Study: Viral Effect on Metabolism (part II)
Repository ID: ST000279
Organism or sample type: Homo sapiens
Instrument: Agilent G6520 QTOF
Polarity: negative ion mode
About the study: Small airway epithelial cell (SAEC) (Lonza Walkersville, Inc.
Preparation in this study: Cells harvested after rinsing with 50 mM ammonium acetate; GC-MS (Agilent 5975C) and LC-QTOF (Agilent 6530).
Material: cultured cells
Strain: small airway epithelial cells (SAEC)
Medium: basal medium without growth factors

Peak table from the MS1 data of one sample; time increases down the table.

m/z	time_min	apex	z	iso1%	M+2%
375.177	16.05	1.1e3	-	-	-
489.274	16.06	2.0e3	-	-	-
565.325	16.06	1.1e3	-	-	-
184.001	16.10	1.2e3	-	-	-
258.922	16.13	1.8e3	-	-	-
209.067	16.13	1.2e3	-	-	-
338.065	16.16	1.2e3	-	-	-
368.036	16.18	1.7e3	-	-	-
323.028	16.18	1.4e3	-	-	-
265.039	16.20	1.2e3	-	-	-
347.056	16.23	1.8e3	-	-	-
384.010	16.25	1.2e3	-	-	-
176.981	16.25	1.0e3	-	-	-
369.002	16.28	2.6e3	-	-	-
122.134	16.28	1.5e3	-	-	-
242.967	16.30	2.8e3	-	-	-
226.993	16.31	1.8e3	-	-	-
308.940	16.35	1.3e3	-	-	-
297.200	16.35	1.1e3	-	-	-
583.351	16.38	1.2e3	-	-	-
1034.990	16.40	2.0e3	1	21	-
1041.043	16.40	1.3e3	-	-	-
605.998	16.40	1.1e3	-	-	-
475.297	16.43	1.3e3	-	-	-
477.331	16.43	1.1e3	-	-	-
156.948	16.45	1.1e3	-	-	-
180.993	16.45	1.0e3	-	-	-
445.289	16.46	1.1e3	-	-	-
210.914	16.48	1.7e3	-	-	-
176.929	16.50	9.7e2	-	-	-
365.234	16.53	1.6e3	-	-	-
626.044	16.53	1.0e3	-	-	-
156.947	16.55	1.2e3	-	-	-
329.028	16.55	9.7e2	-	-	-
419.266	16.56	1.1e3	-	-	-
430.252	16.56	9.9e2	-	-	-
330.985	16.58	9.6e2	-	-	-
445.287	16.60	1.0e3	-	-	-
176.934	16.65	9.8e2	-	-	-
291.033	16.68	1.1e3	-	-	-
241.217	16.70	1.4e3	-	-	-
156.952	16.70	1.3e3	-	-	-
253.217	16.70	1.2e3	-	-	-
460.307	16.70	1.0e3	-	-	-
196.924	16.71	9.6e2	-	-	-
78.959	16.73	2.1e3	-	-	-
624.408	16.73	1.1e3	-	-	-
477.332	16.73	9.9e2	-	-	-
295.000	16.73	9.7e2	-	-	-
531.276	16.76	1.2e3	-	-	-
230.990	16.76	9.9e2	-	-	-
671.080	16.80	2.3e3	1	32	23
655.109	16.80	1.8e3	1	28	-
591.330	16.80	1.2e3	-	-	-
118.953	16.80	1.2e3	-	-	-
317.058	16.81	2.1e3	-	-	-
307.074	16.81	1.1e3	-	-	-
181.009	16.83	1.6e3	-	-	-
418.245	16.83	9.8e2	-	-	-
432.264	16.85	1.3e3	-	-	-
423.273	16.85	1.2e3	1	36	-
272.088	16.86	1.3e3	-	-	-
445.281	16.86	1.0e3	-	-	-
365.238	16.88	1.6e3	-	-	-
134.972	16.88	9.8e2	-	-	-
337.234	16.90	1.5e3	-	-	-
474.284	16.90	9.8e2	-	-	-
247.057	16.91	2.5e3	-	-	-
419.264	16.91	1.1e3	-	-	-
271.018	16.93	1.1e3	-	-	-
583.344	16.95	1.5e3	-	-	-
391.249	16.96	1.6e3	-	-	-
463.291	17.00	1.7e3	-	-	-
199.169	17.00	1.1e3	-	-	-
198.957	17.00	1.1e3	-	-	-
271.022	17.00	1.0e3	-	-	-
195.039	17.00	9.7e2	-	-	-
132.997	17.01	1.6e3	-	-	-
463.287	17.03	1.7e3	-	-	-
253.072	17.03	1.4e3	-	-	-
194.940	17.05	2.1e3	-	-	-
365.231	17.05	1.6e3	-	-	-
192.902	17.05	1.3e3	-	-	-
134.970	17.06	1.0e3	-	-	-
445.290	17.06	9.8e2	-	-	-
475.300	17.08	1.4e3	-	-	-
608.383	17.08	1.3e3	-	-	-
391.246	17.10	1.3e3	-	-	-
362.049	17.11	2.1e3	-	-	-
275.105	17.11	1.1e3	-	-	-
474.275	17.11	1.1e3	-	-	-
624.412	17.13	1.2e3	-	-	-
116.928	17.13	1.0e3	-	-	-
450.312	17.15	1.8e3	-	-	-
180.995	17.15	1.1e3	-	-	-
375.180	17.16	1.2e3	-	-	-
477.328	17.16	1.1e3	-	-	-
271.017	17.16	1.1e3	-	-	-
271.081	17.16	1.0e3	-	-	-
565.321	17.16	9.8e2	-	-	-
